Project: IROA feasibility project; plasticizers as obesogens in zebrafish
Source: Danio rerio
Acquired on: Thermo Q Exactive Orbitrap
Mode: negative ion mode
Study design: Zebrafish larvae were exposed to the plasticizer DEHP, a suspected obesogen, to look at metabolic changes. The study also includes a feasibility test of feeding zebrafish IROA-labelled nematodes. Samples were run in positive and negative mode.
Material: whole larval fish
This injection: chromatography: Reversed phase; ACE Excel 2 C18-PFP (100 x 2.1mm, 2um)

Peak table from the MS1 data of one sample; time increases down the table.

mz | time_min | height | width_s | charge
142.998 | 0.95 | 7.8e4 | 3 | -
292.030 | 0.95 | 3.3e4 | 3 | -
210.972 | 0.95 | 3.2e4 | 7 | -
198.894 | 0.95 | 2.9e4 | 1 | -
114.984 | 0.95 | 2.8e4 | 8 | -
173.009 | 0.95 | 1.7e5 | 3 | -
99.008 | 0.95 | 8.6e4 | 3 | -
250.093 | 0.95 | 4.7e4 | 2 | -
231.978 | 0.95 | 4.4e4 | 10 | -
305.012 | 0.95 | 3.7e4 | 3 | -
191.020 | 0.95 | 2.9e4 | 4 | -
206.103 | 0.95 | 8.3e4 | 2 | -
111.009 | 0.95 | 4.8e4 | 3 | -
340.089 | 0.95 | 3.0e4 | 3 | -
173.093 | 0.96 | 5.4e4 | 2 | -
208.986 | 0.96 | 4.5e4 | 3 | -
166.924 | 0.96 | 3.4e4 | 7 | -
248.960 | 0.96 | 2.6e4 | 6 | -
164.927 | 0.96 | 8.6e4 | 9 | -
84.008 | 0.96 | 5.4e4 | 20 | -
217.082 | 0.96 | 4.4e4 | 3 | -
150.962 | 0.96 | 2.5e4 | 7 | -
87.008 | 0.96 | 9.5e4 | 19 | -
98.948 | 0.96 | 3.9e4 | 3 | -
164.957 | 0.97 | 4.8e4 | 8 | -
182.057 | 0.97 | 1.4e5 | 6 | 1
665.216 | 0.97 | 7.3e4 | 4 | 1
278.980 | 0.98 | 5.3e4 | 9 | -
212.067 | 0.98 | 3.3e4 | 2 | -
298.916 | 0.98 | 2.9e4 | 5 | -
246.944 | 0.98 | 2.4e4 | 3 | -
204.980 | 0.98 | 1.0e5 | 8 | 1
755.206 | 0.98 | 6.0e4 | 6 | -
179.997 | 0.98 | 5.5e4 | 2 | -
224.963 | 0.98 | 2.8e4 | 6 | -
370.098 | 0.98 | 1.4e5 | 3 | 1
196.921 | 0.98 | 6.1e4 | 10 | -
158.979 | 0.98 | 5.4e4 | 10 | -
119.035 | 0.98 | 3.3e4 | 3 | -
348.091 | 0.98 | 2.9e4 | 3 | -
215.033 | 0.98 | 2.7e4 | 2 | -
102.956 | 0.99 | 7.3e4 | 9 | -
178.948 | 0.99 | 3.3e4 | 9 | -
89.075 | 0.99 | 1.7e5 | 3 | -
175.959 | 0.99 | 4.6e4 | 10 | -
141.019 | 0.99 | 4.5e4 | 2 | -
135.971 | 0.99 | 1.2e5 | 3 | -
88.901 | 0.99 | 1.1e5 | 1 | -
284.918 | 0.99 | 3.3e4 | 7 | -
159.030 | 0.99 | 2.8e4 | 3 | -
312.895 | 1.00 | 3.1e4 | 8 | -
242.943 | 1.00 | 1.0e5 | 9 | -
203.983 | 1.00 | 3.3e4 | 7 | -
158.020 | 1.01 | 4.4e4 | 2 | -
190.928 | 1.01 | 9.6e4 | 10 | -
304.914 | 1.01 | 3.6e4 | 7 | -
84.990 | 1.01 | 1.1e5 | 10 | -
240.928 | 1.01 | 7.6e4 | 8 | -
115.015 | 1.01 | 6.8e4 | 3 | -
265.020 | 1.01 | 5.1e4 | 2 | -
201.027 | 1.01 | 4.9e4 | 2 | -
247.093 | 1.01 | 4.1e4 | 3 | -
291.022 | 1.01 | 3.6e4 | 2 | -
170.941 | 1.01 | 3.2e4 | 10 | -
176.961 | 1.01 | 2.6e4 | 8 | -
201.135 | 1.02 | 6.4e4 | 2 | -
173.093 | 1.02 | 3.8e4 | 2 | -
104.953 | 1.02 | 2.7e4 | 9 | -
222.947 | 1.02 | 2.5e4 | 7 | -
322.043 | 1.02 | 1.4e5 | 3 | 1
113.024 | 1.02 | 5.1e4 | 2 | -
412.040 | 1.02 | 4.2e4 | 2 | -
162.839 | 1.02 | 2.8e4 | 3 | -
173.056 | 1.03 | 2.9e4 | 2 | -
88.899 | 1.04 | 1.5e5 | 3 | -
284.953 | 1.04 | 5.7e4 | 3 | -
372.932 | 1.04 | 3.2e4 | 2 | -
236.988 | 1.04 | 2.8e4 | 2 | -
276.928 | 1.04 | 2.5e4 | 1 | -
394.978 | 1.04 | 2.8e4 | 1 | -
206.938 | 1.04 | 2.7e4 | 1 | -
144.030 | 1.04 | 2.6e4 | 2 | -
356.968 | 1.05 | 4.3e4 | 2 | -
311.000 | 1.05 | 3.6e4 | 1 | -
232.939 | 1.05 | 3.5e4 | 2 | -
304.982 | 1.05 | 2.8e4 | 2 | -
326.964 | 1.05 | 2.6e4 | 1 | -
176.978 | 1.05 | 2.5e4 | 2 | -
350.952 | 1.05 | 1.1e5 | 3 | -
260.957 | 1.05 | 7.9e4 | 2 | -
266.972 | 1.05 | 5.0e4 | 2 | -
181.012 | 1.05 | 4.9e4 | 2 | -
266.926 | 1.05 | 3.0e4 | 2 | -
170.007 | 1.05 | 2.9e4 | 2 | -
154.996 | 1.05 | 1.6e5 | 3 | -
89.010 | 1.05 | 1.5e5 | 15 | -
274.025 | 1.05 | 1.3e5 | 2 | -
71.013 | 1.05 | 1.2e5 | 4 | -
161.006 | 1.05 | 1.0e5 | 3 | -
222.983 | 1.05 | 1.0e5 | 3 | -
190.972 | 1.05 | 4.8e4 | 2 | -
160.010 | 1.05 | 3.2e4 | 2 | -
264.965 | 1.06 | 1.0e5 | 3 | -
159.010 | 1.06 | 6.7e4 | 3 | -
379.055 | 1.06 | 5.9e4 | 2 | -
177.004 | 1.06 | 2.5e4 | 2 | -
146.046 | 1.07 | 1.4e5 | 3 | -
214.058 | 1.07 | 5.5e4 | 2 | -
304.034 | 1.07 | 3.3e4 | 2 | -
352.077 | 1.07 | 9.9e4 | 2 | 1
359.059 | 1.07 | 6.3e4 | 2 | -
344.067 | 1.07 | 5.4e4 | 2 | -
254.031 | 1.07 | 4.7e4 | 3 | -
332.047 | 1.07 | 3.3e4 | 2 | -
82.971 | 1.07 | 2.6e4 | 2 | -
293.081 | 1.08 | 8.7e4 | 2 | -
415.136 | 1.08 | 1.1e5 | 2 | 1
414.011 | 1.08 | 7.1e4 | 2 | -
154.062 | 1.08 | 7.0e4 | 3 | -
218.055 | 1.08 | 6.0e4 | 3 | -
294.052 | 1.08 | 5.9e4 | 3 | -
420.028 | 1.08 | 3.5e4 | 2 | -
258.072 | 1.08 | 3.3e4 | 1 | -
214.084 | 1.08 | 2.7e4 | 2 | -
334.016 | 1.08 | 2.6e4 | 2 | -
189.041 | 1.09 | 1.7e5 | 3 | -
326.029 | 1.09 | 9.4e4 | 3 | -
87.008 | 1.09 | 8.1e4 | 2 | -
110.072 | 1.09 | 7.2e4 | 2 | -
312.065 | 1.09 | 7.1e4 | 3 | -
370.019 | 1.09 | 5.0e4 | 3 | -
484.087 | 1.09 | 3.7e4 | 2 | -
212.067 | 1.09 | 3.7e4 | 2 | -
294.084 | 1.09 | 3.4e4 | 2 | -
152.083 | 1.09 | 3.4e4 | 2 | -
195.785 | 1.09 | 2.9e4 | 2 | -
163.025 | 1.09 | 1.4e5 | 3 | -
300.042 | 1.09 | 6.7e4 | 3 | -
400.135 | 1.09 | 6.0e4 | 2 | -
251.054 | 1.09 | 2.9e4 | 2 | -
528.079 | 1.09 | 2.7e4 | 2 | -
89.074 | 1.09 | 1.5e5 | 2 | -
100.988 | 1.09 | 7.8e4 | 11 | -
201.040 | 1.09 | 7.1e4 | 3 | -
203.356 | 1.09 | 5.7e4 | 2 | -
127.040 | 1.09 | 3.7e4 | 2 | -
196.357 | 1.09 | 3.5e4 | 1 | -
302.981 | 1.09 | 3.0e4 | 2 | -
188.033 | 1.10 | 1.8e5 | 2 | -
88.899 | 1.10 | 1.5e5 | 2 | -
99.008 | 1.10 | 1.3e5 | 3 | -
185.045 | 1.10 | 1.0e5 | 3 | -
414.108 | 1.10 | 8.7e4 | 2 | -
97.004 | 1.10 | 5.8e4 | 3 | -
129.019 | 1.10 | 5.7e4 | 2 | -
202.752 | 1.10 | 5.6e4 | 2 | -
155.035 | 1.10 | 3.9e4 | 3 | -
202.049 | 1.10 | 3.0e4 | 2 | -
297.084 | 1.10 | 2.5e4 | 2 | -
429.100 | 1.10 | 1.8e5 | 2 | 1
333.013 | 1.10 | 1.7e5 | 3 | -
187.024 | 1.10 | 7.7e4 | 3 | -
377.003 | 1.10 | 5.9e4 | 3 | -
339.030 | 1.10 | 4.6e4 | 3 | -
153.019 | 1.10 | 4.1e4 | 3 | -
191.020 | 1.10 | 4.0e4 | 1 | -
491.071 | 1.10 | 3.6e4 | 2 | -
88.965 | 1.10 | 1.5e5 | 3 | -
317.049 | 1.10 | 6.8e4 | 3 | -
249.059 | 1.10 | 4.3e4 | 3 | -
401.002 | 1.10 | 2.8e4 | 3 | -
132.995 | 1.11 | 8.8e4 | 4 | -
261.015 | 1.11 | 6.3e4 | 3 | -
420.993 | 1.11 | 4.4e4 | 3 | -
229.053 | 1.11 | 2.9e4 | 2 | -
221.941 | 1.11 | 2.7e4 | 3 | -
238.878 | 1.11 | 2.6e4 | 1 | -
184.059 | 1.11 | 8.7e4 | 2 | -
246.030 | 1.11 | 8.2e4 | 3 | -
189.004 | 1.12 | 3.7e4 | 2 | -
262.002 | 1.12 | 2.5e4 | 2 | -
288.034 | 1.12 | 2.7e4 | 1 | -
92.007 | 1.13 | 7.1e4 | 36 | -
104.953 | 1.13 | 3.2e4 | 3 | -
88.901 | 1.14 | 9.2e4 | 2 | -
240.928 | 1.14 | 6.7e4 | 4 | -
178.977 | 1.14 | 2.8e4 | 4 | -
159.004 | 1.14 | 2.6e4 | 2 | -
265.020 | 1.15 | 1.5e5 | 2 | 1
827.266 | 1.15 | 8.6e4 | 3 | 1
100.988 | 1.15 | 6.5e4 | 2 | -
917.268 | 1.15 | 5.7e4 | 3 | -
175.959 | 1.15 | 3.9e4 | 4 | -
224.963 | 1.15 | 2.9e4 | 3 | -
164.957 | 1.15 | 4.3e4 | 4 | -
158.979 | 1.15 | 4.2e4 | 6 | -
304.982 | 1.15 | 3.0e4 | 2 | -
166.924 | 1.15 | 2.9e4 | 3 | -
176.961 | 1.15 | 2.5e4 | 2 | -
243.012 | 1.15 | 9.3e4 | 2 | -
242.943 | 1.15 | 8.9e4 | 4 | -
287.001 | 1.15 | 8.2e4 | 3 | -
164.927 | 1.15 | 7.2e4 | 4 | -
435.007 | 1.15 | 5.5e4 | 2 | -
113.024 | 1.15 | 4.7e4 | 3 | -
359.043 | 1.15 | 3.1e4 | 1 | -
117.019 | 1.15 | 3.0e4 | 7 | -
299.087 | 1.15 | 2.8e4 | 2 | -
268.953 | 1.15 | 2.5e4 | 5 | -
284.918 | 1.16 | 3.8e4 | 3 | -
276.036 | 1.16 | 3.5e4 | 3 | -
373.038 | 1.16 | 3.4e4 | 2 | -
170.941 | 1.16 | 3.3e4 | 4 | -
391.016 | 1.16 | 3.3e4 | 2 | -
304.914 | 1.16 | 2.6e4 | 3 | -
78.985 | 1.16 | 1.9e5 | 2 | -
413.023 | 1.16 | 7.5e4 | 2 | 1
306.977 | 1.16 | 2.5e4 | 2 | -
260.002 | 1.16 | 2.4e4 | 3 | -
160.025 | 1.17 | 6.4e4 | 3 | -
94.980 | 1.17 | 5.8e4 | 3 | -
291.016 | 1.17 | 2.8e4 | 2 | -
273.042 | 1.17 | 1.1e5 | 1 | 1
163.024 | 1.17 | 3.7e4 | 2 | -
426.023 | 1.17 | 3.6e4 | 1 | -
91.028 | 1.17 | 3.3e4 | 1 | -
272.046 | 1.17 | 3.0e4 | 1 | -
287.038 | 1.17 | 7.3e4 | 2 | -
235.009 | 1.17 | 3.7e4 | 2 | -
116.035 | 1.18 | 4.9e4 | 4 | -
84.008 | 1.18 | 6.3e4 | 2 | -
286.969 | 1.18 | 4.7e4 | 4 | -
208.953 | 1.18 | 2.8e4 | 4 | -
284.953 | 1.18 | 2.5e4 | 4 | -
224.999 | 1.19 | 3.5e4 | 5 | -
188.949 | 1.20 | 5.6e4 | 4 | -
268.989 | 1.20 | 2.6e4 | 3 | -
202.005 | 1.20 | 3.6e4 | 2 | -
149.009 | 1.20 | 3.9e4 | 11 | -
198.021 | 1.20 | 3.1e4 | 3 | 1
186.046 | 1.21 | 1.4e5 | 2 | -
306.961 | 1.21 | 1.0e5 | 4 | -
203.103 | 1.21 | 9.8e4 | 2 | -
173.093 | 1.21 | 9.7e4 | 2 | -
100.988 | 1.21 | 6.7e4 | 5 | -
208.983 | 1.21 | 4.9e4 | 4 | -
174.002 | 1.21 | 4.2e4 | 4 | -
135.027 | 1.21 | 3.5e4 | 3 | -
375.021 | 1.21 | 2.8e4 | 1 | -
262.972 | 1.21 | 1.4e5 | 4 | -
87.008 | 1.21 | 1.2e5 | 5 | -
426.023 | 1.21 | 1.1e5 | 2 | -
307.035 | 1.21 | 9.1e4 | 2 | -
306.997 | 1.21 | 8.3e4 | 2 | -
148.980 | 1.21 | 5.2e4 | 4 | -
196.956 | 1.21 | 4.9e4 | 4 | -
330.996 | 1.21 | 4.8e4 | 3 | -
115.020 | 1.21 | 4.7e4 | 3 | -
269.026 | 1.21 | 4.4e4 | 3 | -
178.994 | 1.21 | 2.9e4 | 2 | -
190.987 | 1.21 | 2.8e4 | 3 | -
313.015 | 1.21 | 2.6e4 | 2 | -
146.983 | 1.21 | 1.4e5 | 4 | -
275.089 | 1.21 | 4.7e4 | 2 | -
131.046 | 1.21 | 3.1e4 | 1 | -
313.052 | 1.21 | 3.0e4 | 2 | -
119.035 | 1.22 | 1.3e5 | 1 | -
127.004 | 1.22 | 4.8e4 | 2 | -
217.082 | 1.22 | 4.2e4 | 2 | -
219.014 | 1.22 | 9.6e4 | 2 | -
210.088 | 1.22 | 3.9e4 | 1 | -
139.003 | 1.22 | 3.1e4 | 1 | -
309.010 | 1.22 | 5.1e4 | 2 | -
145.014 | 1.23 | 6.1e4 | 2 | -
417.060 | 1.23 | 2.9e4 | 2 | -
327.065 | 1.24 | 1.9e5 | 3 | 1
89.075 | 1.24 | 1.7e5 | 2 | -
88.966 | 1.24 | 1.3e5 | 2 | -
88.902 | 1.24 | 6.2e4 | 1 | -
102.019 | 1.24 | 3.6e4 | 10 | -
88.899 | 1.24 | 1.4e5 | 1 | -
84.008 | 1.25 | 8.0e4 | 13 | -
130.014 | 1.25 | 9.7e4 | 12 | -
100.988 | 1.25 | 6.1e4 | 3 | -
325.040 | 1.26 | 1.3e5 | 5 | 1
203.019 | 1.26 | 5.3e4 | 3 | -
146.009 | 1.26 | 2.7e4 | 6 | -
185.009 | 1.26 | 1.1e5 | 7 | 1
217.035 | 1.27 | 9.5e4 | 5 | -
253.012 | 1.27 | 3.8e4 | 4 | -
178.977 | 1.27 | 3.0e4 | 37 | -
187.072 | 1.27 | 8.6e4 | 3 | -
101.007 | 1.27 | 2.7e4 | 6 | -
211.981 | 1.27 | 2.9e4 | 9 | -
178.957 | 1.28 | 3.2e4 | 11 | -
224.963 | 1.28 | 3.2e4 | 11 | -
307.030 | 1.28 | 2.5e4 | 3 | -
129.031 | 1.29 | 2.8e4 | 2 | -
152.978 | 1.29 | 4.1e4 | 37 | -
115.999 | 1.29 | 3.5e4 | 18 | -
89.077 | 1.30 | 4.6e4 | 3 | -
235.045 | 1.30 | 8.2e4 | 5 | 1
306.050 | 1.30 | 7.2e4 | 3 | 1
112.004 | 1.30 | 3.3e4 | 12 | -
246.944 | 1.30 | 2.9e4 | 9 | -
144.975 | 1.30 | 2.6e4 | 2 | -
103.014 | 1.30 | 7.2e4 | 66 | -
164.957 | 1.30 | 5.2e4 | 34 | -
192.033 | 1.30 | 4.3e4 | 3 | -
92.025 | 1.31 | 3.0e4 | 13 | -
88.901 | 1.31 | 9.1e4 | 1 | -
170.941 | 1.31 | 4.0e4 | 34 | -
100.988 | 1.32 | 5.6e4 | 2 | -
89.075 | 1.32 | 1.3e5 | 2 | -
284.917 | 1.32 | 4.1e4 | 33 | -
304.914 | 1.32 | 3.9e4 | 34 | -
368.583 | 1.32 | 2.4e4 | 2 | -
208.917 | 1.33 | 3.0e4 | 11 | -
146.046 | 1.33 | 2.8e4 | 5 | -
150.962 | 1.33 | 2.7e4 | 13 | -
293.015 | 1.33 | 4.1e4 | 3 | -
202.970 | 1.33 | 3.4e4 | 47 | -
184.970 | 1.33 | 2.5e4 | 8 | -
337.055 | 1.34 | 2.9e4 | 3 | -
238.996 | 1.34 | 2.4e4 | 2 | -
173.020 | 1.36 | 4.1e4 | 3 | -
243.099 | 1.36 | 2.5e4 | 3 | -
100.988 | 1.36 | 6.0e4 | 3 | -
328.907 | 1.36 | 2.5e4 | 1 | -
138.031 | 1.36 | 2.4e4 | 12 | -
88.901 | 1.37 | 9.6e4 | 2 | -
100.988 | 1.38 | 6.5e4 | 1 | -
160.842 | 1.40 | 4.7e4 | 4 | -
391.978 | 1.41 | 4.9e4 | 3 | -
322.043 | 1.41 | 4.2e4 | 4 | -
308.000 | 1.41 | 3.2e4 | 4 | -
210.972 | 1.41 | 3.0e4 | 7 | -
114.019 | 1.41 | 1.1e5 | 4 | -
196.022 | 1.41 | 7.6e4 | 3 | -
371.071 | 1.41 | 3.9e4 | 2 | -
257.994 | 1.41 | 1.1e5 | 3 | -
89.075 | 1.41 | 9.2e4 | 1 | -
156.030 | 1.41 | 6.4e4 | 3 | -
115.004 | 1.41 | 4.4e4 | 3 | -
256.955 | 1.41 | 4.2e4 | 33 | -
301.983 | 1.41 | 3.8e4 | 4 | -
325.980 | 1.41 | 3.2e4 | 3 | -
264.010 | 1.42 | 7.3e4 | 3 | -
290.032 | 1.42 | 2.7e4 | 4 | -
242.028 | 1.42 | 1.9e5 | 4 | 1
148.954 | 1.42 | 4.1e4 | 27 | -
231.999 | 1.42 | 3.3e4 | 3 | -
397.995 | 1.42 | 3.0e4 | 3 | -
176.045 | 1.42 | 1.2e5 | 3 | -
162.839 | 1.42 | 3.9e4 | 5 | -
88.040 | 1.42 | 3.1e4 | 3 | -
88.899 | 1.43 | 1.0e5 | 3 | -
88.965 | 1.44 | 1.6e5 | 6 | -
312.895 | 1.44 | 3.0e4 | 21 | -
222.936 | 1.44 | 2.8e4 | 17 | -
331.060 | 1.46 | 1.8e5 | 4 | 1
192.033 | 1.46 | 4.9e4 | 4 | -
186.018 | 1.46 | 3.0e4 | 3 | -
151.039 | 1.46 | 2.9e4 | 4 | -
218.029 | 1.46 | 1.0e5 | 3 | -
196.047 | 1.46 | 9.5e4 | 3 | -
100.988 | 1.46 | 7.1e4 | 5 | -
280.000 | 1.46 | 3.2e4 | 3 | -
152.057 | 1.47 | 2.8e4 | 2 | -
418.904 | 1.48 | 1.0e5 | 54 | 1
100.988 | 1.48 | 7.3e4 | 5 | -
149.034 | 1.48 | 4.1e4 | 4 | -
231.978 | 1.48 | 3.1e4 | 13 | -
290.947 | 1.48 | 3.0e4 | 7 | -
138.965 | 1.48 | 3.9e4 | 53 | -
88.902 | 1.49 | 9.7e4 | 4 | -
248.960 | 1.49 | 3.3e4 | 17 | -
224.963 | 1.49 | 3.1e4 | 15 | -
89.075 | 1.50 | 1.9e5 | 2 | -
147.030 | 1.50 | 7.7e4 | 3 | -
146.946 | 1.50 | 5.2e4 | 40 | -
88.899 | 1.51 | 1.6e5 | 2 | -
221.031 | 1.51 | 1.5e5 | 3 | 1
185.009 | 1.52 | 3.1e4 | 3 | -
89.075 | 1.53 | 1.7e5 | 2 | -
346.056 | 1.54 | 3.3e4 | 3 | -
306.076 | 1.54 | 1.2e5 | 4 | 1
104.953 | 1.56 | 3.4e4 | 33 | -
172.970 | 1.56 | 3.8e4 | 43 | -
88.965 | 1.57 | 1.6e5 | 3 | -
121.040 | 1.58 | 3.3e4 | 4 | -
278.055 | 1.58 | 3.3e4 | 2 | -
100.988 | 1.58 | 7.2e4 | 9 | -
235.033 | 1.58 | 3.9e4 | 3 | -
176.961 | 1.58 | 3.1e4 | 36 | -
279.022 | 1.58 | 2.9e4 | 3 | -
210.972 | 1.58 | 2.6e4 | 3 | -
162.839 | 1.58 | 2.4e4 | 4 | -
288.083 | 1.58 | 1.9e5 | 4 | 1
298.916 | 1.58 | 3.5e4 | 11 | -
